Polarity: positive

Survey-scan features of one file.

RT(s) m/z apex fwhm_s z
927 609.208 1.2e1 5 -
927 144.988 5.5e1 4 -
927 566.563 4.6e1 5 -
927 604.580 3.6e1 6 -
927 526.542 3.5e1 5 -
927 991.555 3.4e1 12 -
927 620.623 3.4e1 9 -
927 496.495 2.4e1 5 -
927 117.963 2.1e1 12 -
927 112.087 1.5e1 5 -
927 528.561 1.3e1 5 -
928 632.610 3.3e1 5 -
928 610.628 3.0e1 9 -
928 525.524 2.0e1 7 -
928 596.613 3.6e1 5 -
928 529.263 2.8e1 7 -
928 100.963 2.0e1 7 -
928 607.613 1.7e1 10 -
928 569.582 1.7e1 4 -
928 686.665 1.3e1 5 -
929 648.651 3.6e1 11 -
929 542.206 3.1e1 3 -
929 582.593 2.7e1 4 -
929 630.594 2.6e1 6 -
929 482.473 2.3e1 7 -
929 992.551 1.8e1 8 -
929 516.327 1.7e1 6 -
929 550.543 5.8e1 14 -
929 552.555 5.2e1 9 -
929 145.958 4.2e1 10 -
929 540.554 4.2e1 6 -
929 636.656 4.1e1 8 -
929 641.153 2.9e1 6 -
929 498.504 2.3e1 5 -
929 102.094 1.4e1 6 -
929 337.287 1.1e1 4 -
929 239.242 1.1e1 4 -
930 608.628 4.9e1 4 -
930 620.615 3.9e1 8 -
930 618.609 3.3e1 5 -
930 475.251 1.8e1 6 -
930 1013.539 1.5e1 5 -
930 102.510 1.2e1 9 -
931 223.994 4.5e1 4 -
931 548.528 3.9e1 5 -
931 660.650 2.6e1 7 1
931 623.634 2.2e1 16 -
931 228.200 1.2e1 4 -
931 510.507 3.6e1 5 1
931 245.888 3.3e1 3 -
931 607.600 2.4e1 3 -
931 506.481 2.0e1 4 -
931 182.195 1.9e1 3 -
931 535.499 1.7e1 4 -
931 244.885 1.7e1 6 -
931 113.962 1.3e1 5 -
931 587.537 1.3e1 3 -
932 562.533 4.4e1 6 -
932 142.994 3.3e1 11 -
932 520.502 2.1e1 5 -
932 649.652 1.7e1 5 -
932 629.164 1.5e1 6 -
932 113.523 1.5e1 4 -
932 632.621 3.4e1 9 -
932 302.985 3.2e1 5 -
932 659.636 1.5e1 6 -
932 470.472 1.3e1 4 -
932 147.949 1.3e1 5 -
932 102.508 1.2e1 13 -
933 552.547 5.7e1 8 -
933 146.985 3.4e1 22 -
933 664.671 2.2e1 6 -
933 518.486 1.8e1 5 -
933 256.916 1.7e1 5 -
933 608.615 5.0e1 8 -
933 536.520 4.4e1 3 -
933 482.472 2.4e1 3 -
933 511.501 2.3e1 4 -
933 103.960 2.2e1 30 -
933 453.796 2.2e1 6 -
933 555.563 2.0e1 6 -
933 676.696 1.8e1 5 -
933 465.274 1.7e1 6 -
933 927.248 1.3e1 6 -
934 550.533 5.2e1 5 -
934 663.664 2.0e1 7 -
934 704.718 1.1e1 4 -
934 140.998 6.1e1 14 -
934 580.591 4.9e1 5 -
934 524.528 4.2e1 10 -
934 610.628 3.5e1 3 -
934 136.025 2.6e1 21 -
934 114.019 2.4e1 13 -
934 656.620 2.1e1 9 -
934 337.279 1.9e1 4 -
934 684.169 1.7e1 4 -
934 468.456 1.3e1 2 -
935 580.214 4.0e1 3 -
935 634.634 3.9e1 21 -
935 660.642 2.6e1 9 -
